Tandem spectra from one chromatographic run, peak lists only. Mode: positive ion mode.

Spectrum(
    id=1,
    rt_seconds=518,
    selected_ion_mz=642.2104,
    ms2=[(223.048, 22), (237.065, 71), (238.066, 15), (284.998, 30), (299.051, 41), (355.061, 100), (356.062, 35), (357.060, 19), (359.020, 23), (371.094, 19)]
)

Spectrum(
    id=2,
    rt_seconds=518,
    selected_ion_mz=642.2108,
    ms2=[(223.048, 23), (237.065, 78), (238.066, 17), (281.039, 16), (284.998, 33), (299.051, 44), (355.062, 100), (356.062, 36), (357.059, 20), (359.020, 22)]
)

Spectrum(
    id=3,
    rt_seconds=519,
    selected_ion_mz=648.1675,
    ms2=[(237.065, 6), (238.065, 5), (239.063, 5), (299.051, 3), (301.049, 3), (355.062, 3), (356.062, 6), (357.061, 9), (358.060, 8), (648.167, 100)]
)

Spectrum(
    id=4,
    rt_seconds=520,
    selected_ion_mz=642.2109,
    ms2=[(223.048, 23), (237.064, 80), (238.065, 17), (281.039, 18), (284.998, 34), (299.051, 44), (355.061, 100), (356.062, 33), (357.060, 19), (359.020, 22)]
)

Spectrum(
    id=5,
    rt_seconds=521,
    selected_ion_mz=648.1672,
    ms2=[(237.064, 7), (238.065, 6), (239.064, 6), (300.052, 3), (301.048, 4), (355.061, 4), (356.063, 6), (357.060, 10), (358.060, 8), (648.167, 100)]
)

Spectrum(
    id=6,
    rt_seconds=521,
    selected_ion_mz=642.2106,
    ms2=[(223.048, 23), (237.064, 84), (238.066, 18), (281.039, 16), (284.998, 36), (299.051, 48), (355.061, 100), (356.062, 36), (357.060, 19), (359.021, 21)]
)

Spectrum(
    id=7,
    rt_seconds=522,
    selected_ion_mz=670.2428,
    ms2=[(149.023, 36), (225.027, 34), (239.080, 40), (284.999, 30), (299.052, 38), (341.010, 27), (355.062, 59), (359.019, 100), (360.020, 37), (429.082, 34)]
)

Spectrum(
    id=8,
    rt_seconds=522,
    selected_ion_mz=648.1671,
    ms2=[(237.065, 9), (238.064, 6), (239.063, 12), (286.996, 8), (301.050, 6), (355.062, 6), (356.062, 9), (357.059, 14), (358.061, 14), (648.167, 100)]
)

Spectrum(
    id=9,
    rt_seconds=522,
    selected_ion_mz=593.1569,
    ms2=[(239.081, 44), (266.986, 30), (281.038, 23), (284.998, 77), (299.050, 60), (334.232, 26), (355.061, 100), (356.062, 40), (418.991, 24), (591.333, 32)]
)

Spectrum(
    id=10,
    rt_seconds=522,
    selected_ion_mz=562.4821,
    ms2=[(95.057, 14), (109.075, 14), (135.094, 13), (215.163, 14), (233.175, 13), (260.224, 33), (266.234, 21), (307.216, 30), (313.264, 100), (314.266, 17)]
)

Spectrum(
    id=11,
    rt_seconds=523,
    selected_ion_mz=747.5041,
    ms2=[(239.223, 1), (313.263, 2), (373.096, 1), (491.259, 7), (492.262, 2), (497.306, 17), (498.309, 4), (499.311, 1), (745.489, 2), (747.505, 100)]
)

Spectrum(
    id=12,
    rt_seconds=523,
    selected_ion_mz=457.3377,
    ms2=[(120.941, 87), (138.955, 4), (233.076, 100), (234.081, 5), (251.089, 16), (345.207, 69), (346.211, 13), (363.219, 10), (454.416, 2), (457.335, 38)]
)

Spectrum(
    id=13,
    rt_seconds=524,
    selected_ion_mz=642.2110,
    ms2=[(223.048, 24), (225.028, 16), (237.065, 77), (238.066, 17), (284.998, 32), (299.051, 43), (355.061, 100), (356.061, 35), (357.060, 17), (359.021, 28)]
)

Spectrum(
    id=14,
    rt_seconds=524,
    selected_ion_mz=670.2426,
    ms2=[(149.022, 23), (167.036, 25), (225.028, 33), (239.082, 30), (341.009, 34), (355.060, 42), (359.019, 100), (360.019, 27), (361.018, 26), (429.083, 25)]
)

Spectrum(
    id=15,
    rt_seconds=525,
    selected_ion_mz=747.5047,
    ms2=[(239.223, 1), (313.265, 2), (314.267, 1), (475.322, 1), (491.259, 8), (492.262, 2), (497.306, 19), (498.310, 5), (499.313, 1), (747.505, 100)]
)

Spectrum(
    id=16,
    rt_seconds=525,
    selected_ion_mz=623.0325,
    ms2=[(393.963, 15), (413.971, 10), (415.967, 8), (455.983, 10), (475.990, 16), (477.985, 27), (540.004, 74), (541.007, 8), (558.016, 26), (623.032, 100)]
)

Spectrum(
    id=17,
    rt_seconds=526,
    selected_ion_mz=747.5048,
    ms2=[(239.223, 1), (313.264, 2), (314.268, 1), (475.322, 1), (491.259, 8), (492.262, 2), (497.306, 19), (498.309, 5), (499.312, 1), (747.505, 100)]
)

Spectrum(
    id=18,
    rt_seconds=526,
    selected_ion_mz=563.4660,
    ms2=[(95.058, 6), (109.075, 7), (121.077, 7), (135.094, 14), (149.111, 11), (215.163, 17), (233.175, 18), (307.216, 21), (313.264, 100), (314.267, 21)]
)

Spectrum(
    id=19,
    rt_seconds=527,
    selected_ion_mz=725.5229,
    ms2=[(135.094, 6), (149.110, 6), (215.164, 12), (233.176, 13), (262.239, 7), (307.216, 18), (313.264, 100), (314.267, 19), (722.556, 15), (723.560, 8)]
)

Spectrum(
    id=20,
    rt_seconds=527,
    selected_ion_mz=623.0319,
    ms2=[(331.946, 8), (393.964, 16), (413.971, 10), (455.983, 12), (475.990, 15), (477.986, 28), (540.004, 75), (541.005, 8), (558.016, 25), (623.032, 100)]
)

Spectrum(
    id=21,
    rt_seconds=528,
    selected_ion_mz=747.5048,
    ms2=[(149.023, 2), (262.240, 4), (263.244, 5), (299.050, 3), (300.052, 2), (301.049, 3), (491.258, 9), (497.305, 17), (498.309, 5), (747.504, 100)]
)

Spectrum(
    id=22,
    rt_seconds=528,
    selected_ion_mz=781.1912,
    ms2=[(223.048, 5), (299.052, 5), (313.264, 4), (355.061, 10), (356.063, 8), (357.060, 9), (359.021, 3), (361.018, 4), (373.091, 4), (781.191, 100)]
)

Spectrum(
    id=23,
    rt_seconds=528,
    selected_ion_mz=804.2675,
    ms2=[(184.054, 100), (299.050, 53), (355.062, 80), (356.063, 35), (359.022, 49), (371.095, 38), (467.098, 41), (541.118, 62), (594.938, 30), (800.536, 44)]
)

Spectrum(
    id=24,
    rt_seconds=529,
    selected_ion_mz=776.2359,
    ms2=[(223.048, 29), (281.039, 16), (284.998, 19), (299.051, 42), (355.062, 100), (356.063, 37), (357.060, 20), (359.021, 34), (371.094, 33), (429.083, 24)]
)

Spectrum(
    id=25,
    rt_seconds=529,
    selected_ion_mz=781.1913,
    ms2=[(223.048, 3), (284.998, 2), (299.051, 4), (301.049, 2), (355.062, 8), (356.062, 6), (357.060, 7), (359.021, 3), (361.019, 3), (781.191, 100)]
)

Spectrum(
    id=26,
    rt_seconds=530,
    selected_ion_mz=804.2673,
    ms2=[(281.038, 35), (299.051, 91), (300.052, 42), (355.061, 100), (356.063, 47), (359.023, 65), (371.094, 45), (429.082, 42), (467.098, 54), (541.119, 69)]
)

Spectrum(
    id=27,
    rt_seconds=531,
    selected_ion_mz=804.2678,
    ms2=[(149.023, 31), (281.039, 35), (299.051, 100), (300.052, 41), (355.061, 100), (356.061, 39), (359.021, 69), (371.093, 34), (429.083, 41), (541.118, 39)]
)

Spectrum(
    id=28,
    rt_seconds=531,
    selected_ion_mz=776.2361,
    ms2=[(223.048, 30), (281.039, 18), (284.998, 20), (299.051, 39), (355.062, 100), (356.062, 36), (357.060, 21), (359.020, 34), (371.093, 33), (429.083, 24)]
)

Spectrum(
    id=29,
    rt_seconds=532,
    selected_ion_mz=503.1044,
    ms2=[(147.044, 15), (149.023, 37), (167.035, 35), (281.039, 35), (282.041, 9), (299.051, 100), (300.051, 27), (301.047, 14), (344.967, 23), (359.020, 10)]
)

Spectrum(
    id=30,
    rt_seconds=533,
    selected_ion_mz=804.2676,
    ms2=[(281.039, 31), (299.051, 99), (300.051, 38), (355.061, 100), (356.063, 34), (359.020, 66), (360.021, 33), (371.093, 40), (429.084, 37), (541.119, 43)]
)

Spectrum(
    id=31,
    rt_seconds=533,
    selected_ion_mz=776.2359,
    ms2=[(223.048, 30), (284.998, 21), (299.051, 41), (355.062, 100), (356.062, 36), (359.021, 34), (371.094, 31), (429.083, 22), (773.521, 33), (774.525, 20)]
)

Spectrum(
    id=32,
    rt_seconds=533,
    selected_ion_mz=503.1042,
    ms2=[(147.044, 19), (149.024, 33), (167.035, 35), (281.038, 48), (299.051, 100), (300.051, 41), (301.048, 12), (344.970, 46), (501.376, 17), (501.505, 13)]
)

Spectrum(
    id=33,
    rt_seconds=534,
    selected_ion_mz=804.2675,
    ms2=[(184.054, 31), (223.049, 25), (299.051, 64), (355.062, 100), (356.062, 36), (359.021, 51), (360.022, 24), (371.095, 28), (429.084, 29), (541.120, 32)]
)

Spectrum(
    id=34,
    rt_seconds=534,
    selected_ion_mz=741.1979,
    ms2=[(149.023, 30), (167.035, 28), (225.028, 21), (239.081, 28), (281.040, 38), (299.051, 100), (300.052, 27), (355.062, 21), (359.021, 54), (415.031, 27)]
)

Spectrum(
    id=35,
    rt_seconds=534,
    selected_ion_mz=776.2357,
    ms2=[(223.048, 30), (281.039, 16), (284.998, 20), (299.051, 43), (355.062, 100), (356.063, 36), (357.060, 20), (359.021, 35), (371.094, 31), (429.083, 23)]
)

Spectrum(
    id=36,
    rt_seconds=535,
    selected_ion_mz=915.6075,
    ms2=[(313.263, 1), (515.319, 2), (516.317, 1), (781.195, 1), (782.186, 1), (849.554, 1), (913.276, 1), (913.593, 3), (915.608, 100)]
)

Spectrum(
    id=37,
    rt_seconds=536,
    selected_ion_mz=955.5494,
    ms2=[(555.187, 47), (572.190, 34), (573.195, 33), (627.209, 80), (628.211, 42), (645.221, 100), (646.224, 59), (647.222, 28), (677.247, 43), (955.549, 25)]
)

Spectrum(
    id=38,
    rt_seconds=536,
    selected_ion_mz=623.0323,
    ms2=[(331.944, 9), (393.963, 17), (413.971, 13), (415.967, 10), (455.984, 13), (475.991, 17), (477.986, 29), (540.004, 77), (558.015, 27), (623.032, 100)]
)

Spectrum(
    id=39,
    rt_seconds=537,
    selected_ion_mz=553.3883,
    ms2=[(105.043, 2), (263.186, 7), (313.170, 100), (314.174, 18), (315.170, 5), (550.629, 6), (551.629, 3), (553.388, 51)]
)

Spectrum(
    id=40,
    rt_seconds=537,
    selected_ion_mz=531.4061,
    ms2=[(72.998, 5), (85.073, 6), (104.974, 100), (122.987, 6), (177.003, 5), (237.064, 11), (253.141, 12), (345.201, 10), (528.458, 5), (531.400, 10)]
)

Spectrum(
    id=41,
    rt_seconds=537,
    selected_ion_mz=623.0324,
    ms2=[(331.944, 9), (393.964, 16), (413.971, 9), (415.966, 9), (455.983, 15), (475.991, 18), (477.985, 25), (540.004, 81), (558.017, 23), (623.032, 100)]
)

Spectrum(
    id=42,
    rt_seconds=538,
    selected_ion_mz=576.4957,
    ms2=[(85.072, 10), (104.974, 100), (122.987, 11), (266.236, 12), (283.271, 10), (291.187, 13), (313.262, 12), (345.201, 29), (531.407, 24), (532.408, 15)]
)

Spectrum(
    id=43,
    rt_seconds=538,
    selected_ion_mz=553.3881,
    ms2=[(205.141, 4), (263.186, 7), (313.170, 100), (314.174, 18), (315.168, 5), (550.628, 4), (553.387, 48)]
)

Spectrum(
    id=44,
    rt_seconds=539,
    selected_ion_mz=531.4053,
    ms2=[(104.974, 100), (225.028, 21), (237.065, 66), (238.064, 14), (239.077, 9), (253.142, 15), (311.087, 27), (345.203, 13), (513.388, 12), (531.401, 26)]
)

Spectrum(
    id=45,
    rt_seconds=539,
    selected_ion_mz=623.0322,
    ms2=[(393.964, 18), (413.973, 11), (415.968, 10), (455.984, 12), (475.989, 18), (477.985, 30), (540.005, 81), (558.016, 25), (620.523, 14), (623.032, 100)]
)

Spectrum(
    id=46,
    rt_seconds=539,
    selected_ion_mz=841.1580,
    ms2=[(184.055, 5), (313.264, 9), (357.056, 5), (781.198, 11), (782.197, 8), (783.192, 10), (837.627, 6), (839.586, 5), (839.642, 5), (841.159, 100)]
)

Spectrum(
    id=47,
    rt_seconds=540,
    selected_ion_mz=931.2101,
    ms2=[(223.048, 2), (299.050, 2), (355.062, 5), (356.063, 4), (357.061, 4), (359.020, 2), (429.085, 2), (430.083, 1), (431.082, 2), (931.210, 100)]
)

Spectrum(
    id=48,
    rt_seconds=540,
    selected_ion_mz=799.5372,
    ms2=[(313.264, 2), (314.267, 1), (474.164, 1), (497.305, 15), (498.310, 5), (499.310, 1), (524.200, 3), (543.292, 6), (544.296, 2), (799.537, 100)]
)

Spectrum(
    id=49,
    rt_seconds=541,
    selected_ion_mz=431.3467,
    ms2=[(151.054, 27), (163.091, 20), (165.034, 16), (165.071, 100), (167.050, 73), (177.071, 21), (191.088, 19), (205.104, 16), (428.421, 16), (429.367, 15)]
)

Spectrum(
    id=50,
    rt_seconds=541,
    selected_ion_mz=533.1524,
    ms2=[(225.028, 37), (237.065, 91), (238.065, 29), (241.023, 20), (253.141, 41), (260.224, 100), (278.235, 25), (311.089, 35), (530.466, 22), (531.399, 55)]
)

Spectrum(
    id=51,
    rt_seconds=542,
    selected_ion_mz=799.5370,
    ms2=[(239.221, 1), (313.264, 2), (474.163, 1), (497.306, 18), (498.309, 5), (499.314, 1), (524.202, 4), (543.292, 7), (544.293, 2), (799.537, 100)]
)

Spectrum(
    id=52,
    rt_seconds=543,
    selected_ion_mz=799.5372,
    ms2=[(313.265, 2), (474.163, 1), (497.306, 19), (498.309, 6), (524.201, 3), (543.291, 8), (544.296, 2), (796.208, 4), (797.204, 5), (799.537, 100)]
)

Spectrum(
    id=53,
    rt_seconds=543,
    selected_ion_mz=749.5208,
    ms2=[(239.224, 1), (309.232, 1), (313.265, 2), (475.323, 1), (493.274, 6), (494.277, 2), (497.306, 14), (498.310, 4), (499.312, 1), (749.521, 100)]
)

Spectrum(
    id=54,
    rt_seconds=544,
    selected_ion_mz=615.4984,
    ms2=[(145.079, 9), (175.130, 9), (201.145, 14), (267.198, 21), (285.209, 28), (313.263, 100), (314.265, 20), (359.248, 11), (613.487, 8), (615.494, 12)]
)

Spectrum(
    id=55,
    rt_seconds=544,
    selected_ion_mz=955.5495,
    ms2=[(555.186, 48), (572.190, 35), (573.195, 35), (627.210, 81), (628.213, 41), (645.220, 100), (646.223, 54), (647.222, 26), (677.246, 42), (955.550, 33)]
)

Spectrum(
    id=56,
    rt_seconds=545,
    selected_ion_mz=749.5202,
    ms2=[(309.232, 1), (313.264, 2), (314.266, 1), (493.273, 7), (494.276, 2), (497.306, 17), (498.309, 4), (499.314, 1), (747.510, 1), (749.520, 100)]
)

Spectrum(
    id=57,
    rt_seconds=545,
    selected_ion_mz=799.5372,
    ms2=[(313.264, 2), (497.305, 14), (498.310, 5), (499.307, 1), (524.199, 2), (543.291, 8), (544.296, 2), (796.206, 9), (797.203, 9), (799.536, 100)]
)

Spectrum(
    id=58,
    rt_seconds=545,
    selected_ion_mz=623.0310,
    ms2=[(393.964, 14), (413.971, 11), (415.965, 12), (455.984, 17), (475.990, 22), (477.985, 27), (540.004, 79), (541.006, 9), (558.016, 26), (623.033, 100)]
)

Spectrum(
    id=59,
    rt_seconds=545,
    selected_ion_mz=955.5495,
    ms2=[(555.188, 40), (572.190, 34), (573.194, 32), (627.210, 83), (628.212, 45), (645.221, 100), (646.223, 55), (647.221, 27), (677.247, 45), (955.550, 30)]
)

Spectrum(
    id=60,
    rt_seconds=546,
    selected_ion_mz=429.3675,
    ms2=[(163.091, 14), (165.071, 100), (166.074, 9), (167.049, 12), (175.092, 10), (191.088, 21), (205.105, 14), (219.121, 8), (427.298, 16), (429.364, 16)]
)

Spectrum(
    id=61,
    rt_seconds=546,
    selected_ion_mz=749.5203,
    ms2=[(239.223, 1), (309.231, 1), (313.264, 3), (493.275, 7), (494.279, 2), (497.305, 16), (498.310, 5), (499.308, 1), (747.524, 1), (749.520, 100)]
)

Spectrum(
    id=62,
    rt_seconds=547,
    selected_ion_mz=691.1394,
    ms2=[(223.048, 4), (299.051, 4), (300.053, 2), (301.049, 3), (317.103, 2), (355.061, 3), (356.062, 2), (357.060, 4), (689.506, 2), (691.139, 100)]
)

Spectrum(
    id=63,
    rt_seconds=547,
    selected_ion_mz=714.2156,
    ms2=[(223.048, 22), (237.065, 58), (284.998, 18), (299.051, 37), (352.277, 31), (355.061, 100), (356.063, 27), (359.020, 43), (371.095, 27), (429.083, 33)]
)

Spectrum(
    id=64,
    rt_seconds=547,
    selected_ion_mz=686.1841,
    ms2=[(223.048, 72), (225.028, 34), (281.039, 28), (284.998, 21), (299.051, 80), (300.051, 21), (355.061, 100), (356.062, 34), (357.060, 20), (429.083, 20)]
)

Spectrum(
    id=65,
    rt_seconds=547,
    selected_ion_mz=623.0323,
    ms2=[(393.965, 16), (413.971, 10), (415.966, 10), (455.983, 15), (475.990, 16), (477.985, 27), (540.004, 74), (541.008, 8), (558.015, 25), (623.032, 100)]
)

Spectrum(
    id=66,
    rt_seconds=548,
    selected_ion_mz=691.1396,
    ms2=[(223.048, 3), (225.044, 2), (299.052, 3), (300.050, 2), (301.049, 3), (355.062, 3), (356.063, 3), (357.060, 4), (689.508, 3), (691.139, 100)]
)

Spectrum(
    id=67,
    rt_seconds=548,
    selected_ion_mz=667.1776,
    ms2=[(149.023, 28), (167.035, 26), (225.027, 33), (239.081, 32), (284.998, 25), (299.051, 24), (341.009, 38), (355.062, 35), (359.020, 100), (360.021, 31)]
)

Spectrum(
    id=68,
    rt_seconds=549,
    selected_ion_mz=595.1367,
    ms2=[(73.016, 35), (147.044, 41), (149.023, 100), (167.036, 96), (299.051, 32), (310.300, 27), (400.978, 28), (418.988, 31), (592.421, 88), (593.474, 42)]
)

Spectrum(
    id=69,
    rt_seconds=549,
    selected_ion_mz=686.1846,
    ms2=[(223.048, 54), (225.027, 26), (284.997, 32), (299.050, 60), (341.009, 25), (355.062, 100), (356.062, 32), (359.021, 61), (371.093, 26), (429.083, 34)]
)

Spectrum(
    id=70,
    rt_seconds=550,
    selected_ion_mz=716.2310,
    ms2=[(223.048, 20), (237.064, 84), (284.998, 27), (299.051, 36), (341.009, 22), (355.061, 100), (356.062, 35), (359.020, 51), (371.093, 25), (429.083, 33)]
)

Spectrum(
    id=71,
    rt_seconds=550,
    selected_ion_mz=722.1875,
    ms2=[(237.064, 15), (238.065, 9), (239.063, 12), (355.061, 10), (356.062, 12), (357.060, 19), (358.060, 11), (359.020, 7), (361.018, 10), (722.187, 100)]
)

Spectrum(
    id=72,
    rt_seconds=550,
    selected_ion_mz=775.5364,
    ms2=[(299.050, 1), (313.263, 2), (355.061, 3), (359.021, 1), (497.305, 14), (498.308, 4), (519.290, 6), (520.292, 2), (721.188, 2), (775.537, 100)]
)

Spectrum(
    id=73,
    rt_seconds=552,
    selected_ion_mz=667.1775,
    ms2=[(149.023, 21), (167.035, 19), (225.028, 30), (239.080, 25), (284.998, 22), (341.009, 37), (355.061, 31), (359.020, 100), (360.021, 31), (429.083, 25)]
)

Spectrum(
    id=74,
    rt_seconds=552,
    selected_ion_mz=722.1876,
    ms2=[(237.064, 15), (238.066, 12), (239.062, 13), (355.061, 8), (356.062, 12), (357.060, 21), (358.060, 14), (361.018, 12), (362.019, 8), (722.186, 100)]
)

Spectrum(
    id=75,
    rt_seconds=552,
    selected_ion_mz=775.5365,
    ms2=[(223.048, 2), (299.050, 2), (313.264, 2), (355.062, 5), (371.095, 2), (497.305, 14), (498.308, 4), (519.291, 6), (520.294, 2), (775.536, 100)]
)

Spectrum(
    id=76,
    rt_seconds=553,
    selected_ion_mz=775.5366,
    ms2=[(299.050, 2), (313.263, 2), (355.061, 5), (356.062, 2), (359.020, 2), (497.306, 17), (498.309, 5), (519.291, 7), (520.295, 2), (775.536, 100)]
)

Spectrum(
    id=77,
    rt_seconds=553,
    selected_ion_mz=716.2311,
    ms2=[(223.048, 20), (237.064, 76), (284.998, 25), (299.051, 40), (355.062, 100), (356.062, 31), (359.020, 54), (371.093, 25), (429.083, 29), (713.585, 24)]
)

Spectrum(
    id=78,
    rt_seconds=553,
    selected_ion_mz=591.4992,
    ms2=[(95.058, 7), (163.128, 10), (177.144, 8), (243.196, 17), (261.207, 19), (310.300, 16), (313.263, 100), (314.267, 22), (335.250, 24), (336.253, 7)]
)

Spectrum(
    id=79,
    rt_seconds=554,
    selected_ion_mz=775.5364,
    ms2=[(223.048, 5), (299.051, 9), (355.061, 19), (356.063, 6), (359.021, 8), (371.093, 6), (497.306, 18), (498.309, 6), (519.292, 7), (775.536, 100)]
)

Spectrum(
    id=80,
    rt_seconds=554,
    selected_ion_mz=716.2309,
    ms2=[(237.065, 81), (238.065, 20), (284.998, 29), (299.050, 38), (355.062, 100), (356.062, 35), (359.020, 50), (371.094, 22), (429.083, 32), (713.585, 20)]
)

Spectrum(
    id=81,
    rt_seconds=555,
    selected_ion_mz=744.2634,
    ms2=[(149.024, 29), (167.035, 34), (225.026, 26), (239.080, 30), (281.038, 50), (299.051, 100), (300.051, 25), (355.061, 28), (359.019, 47), (740.607, 37)]
)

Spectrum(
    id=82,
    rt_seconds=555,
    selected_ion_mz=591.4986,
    ms2=[(261.208, 12), (309.318, 22), (310.300, 97), (311.304, 23), (313.265, 37), (327.327, 32), (355.060, 14), (588.460, 100), (589.403, 13), (589.462, 75)]
)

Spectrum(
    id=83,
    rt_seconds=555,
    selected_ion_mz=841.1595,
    ms2=[(301.046, 1), (355.061, 2), (357.062, 2), (418.992, 1), (662.609, 2), (663.613, 1), (680.623, 2), (775.538, 4), (776.537, 3), (841.158, 100)]
)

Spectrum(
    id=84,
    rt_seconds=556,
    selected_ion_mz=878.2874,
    ms2=[(299.051, 19), (355.062, 49), (356.063, 27), (359.048, 31), (371.094, 16), (433.070, 32), (467.098, 37), (541.119, 100), (542.120, 44), (543.117, 31)]
)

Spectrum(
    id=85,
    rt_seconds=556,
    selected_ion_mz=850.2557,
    ms2=[(223.048, 20), (284.998, 14), (299.051, 29), (355.062, 100), (356.062, 35), (357.060, 18), (359.020, 29), (371.093, 39), (372.094, 13), (429.083, 25)]
)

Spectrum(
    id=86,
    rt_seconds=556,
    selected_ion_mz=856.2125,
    ms2=[(299.051, 5), (355.062, 13), (356.062, 11), (357.060, 15), (358.060, 6), (359.021, 4), (361.019, 4), (373.091, 5), (431.082, 4), (856.212, 100)]
)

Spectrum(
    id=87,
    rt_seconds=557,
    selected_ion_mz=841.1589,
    ms2=[(299.050, 1), (355.062, 2), (357.059, 1), (401.978, 1), (476.004, 1), (565.068, 1), (662.607, 1), (663.613, 1), (680.619, 1), (841.159, 100)]
)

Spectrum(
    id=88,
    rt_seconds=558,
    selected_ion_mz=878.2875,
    ms2=[(239.080, 27), (299.051, 51), (355.061, 100), (356.063, 55), (357.061, 34), (433.071, 27), (467.099, 34), (541.119, 88), (542.121, 42), (543.119, 29)]
)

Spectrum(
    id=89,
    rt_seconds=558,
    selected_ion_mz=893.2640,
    ms2=[(223.048, 15), (239.081, 13), (281.040, 12), (299.051, 28), (355.062, 100), (356.063, 34), (357.060, 20), (359.020, 28), (371.094, 26), (429.083, 25)]
)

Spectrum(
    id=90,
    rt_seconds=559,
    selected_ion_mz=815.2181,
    ms2=[(149.024, 18), (221.069, 20), (239.081, 35), (281.040, 22), (284.998, 21), (299.051, 55), (355.062, 100), (356.063, 36), (357.061, 18), (359.021, 24)]
)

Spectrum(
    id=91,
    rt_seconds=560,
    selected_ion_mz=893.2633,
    ms2=[(223.048, 15), (239.081, 13), (284.998, 13), (299.051, 31), (355.062, 100), (356.062, 35), (357.060, 19), (359.021, 30), (371.094, 25), (429.083, 25)]
)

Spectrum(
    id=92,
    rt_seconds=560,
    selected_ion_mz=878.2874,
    ms2=[(239.080, 30), (299.051, 36), (355.062, 86), (356.063, 37), (359.045, 32), (433.071, 32), (467.097, 36), (541.119, 100), (542.119, 43), (543.117, 37)]
)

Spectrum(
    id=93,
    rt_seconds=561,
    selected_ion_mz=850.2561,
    ms2=[(223.048, 20), (284.998, 15), (299.051, 30), (355.061, 100), (356.062, 34), (357.060, 19), (359.021, 28), (371.093, 36), (372.094, 12), (429.083, 24)]
)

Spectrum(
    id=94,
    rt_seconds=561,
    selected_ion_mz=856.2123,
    ms2=[(299.051, 6), (355.061, 13), (356.063, 13), (357.059, 16), (358.060, 7), (359.021, 5), (361.018, 5), (371.093, 5), (373.090, 5), (856.212, 100)]
)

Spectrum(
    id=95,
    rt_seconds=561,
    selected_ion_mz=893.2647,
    ms2=[(223.048, 16), (239.081, 13), (299.050, 30), (355.062, 100), (356.063, 37), (357.058, 18), (359.021, 30), (360.020, 11), (371.093, 27), (429.083, 25)]
)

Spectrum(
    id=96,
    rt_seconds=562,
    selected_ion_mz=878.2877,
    ms2=[(221.069, 26), (239.080, 47), (299.051, 59), (355.062, 100), (356.063, 44), (357.059, 32), (359.022, 42), (429.083, 34), (541.119, 45), (542.120, 23)]
)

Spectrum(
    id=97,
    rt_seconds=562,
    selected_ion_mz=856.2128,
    ms2=[(223.048, 6), (299.052, 6), (355.061, 15), (356.062, 13), (357.060, 18), (358.059, 7), (359.020, 5), (361.019, 6), (373.091, 7), (856.211, 100)]
)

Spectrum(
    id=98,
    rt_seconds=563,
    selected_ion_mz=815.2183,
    ms2=[(149.023, 22), (167.036, 21), (221.069, 24), (239.080, 47), (281.039, 23), (284.999, 25), (299.051, 62), (355.061, 100), (356.063, 35), (359.021, 28)]
)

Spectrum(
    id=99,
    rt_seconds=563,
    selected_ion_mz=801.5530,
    ms2=[(239.081, 2), (299.050, 2), (355.061, 4), (356.064, 2), (497.306, 10), (498.308, 3), (526.213, 2), (545.306, 10), (546.311, 3), (801.553, 100)]
)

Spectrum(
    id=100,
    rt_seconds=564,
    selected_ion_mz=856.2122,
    ms2=[(299.051, 8), (301.049, 5), (355.062, 14), (356.063, 12), (357.060, 16), (358.060, 7), (359.022, 5), (361.018, 5), (373.091, 5), (856.212, 100)]
)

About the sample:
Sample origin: Rivulariaceae (cyanobacteria)
MS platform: maXis
Preparation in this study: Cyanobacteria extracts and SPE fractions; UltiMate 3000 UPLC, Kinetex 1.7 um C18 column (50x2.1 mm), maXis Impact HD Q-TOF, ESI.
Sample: method: C18 reversed phase LC-MS/MS, maXis Q-TOF, ESI; extract: crude extract
Title: Cyanobacteria extracts and fractions - LC-MSMS
MassIVE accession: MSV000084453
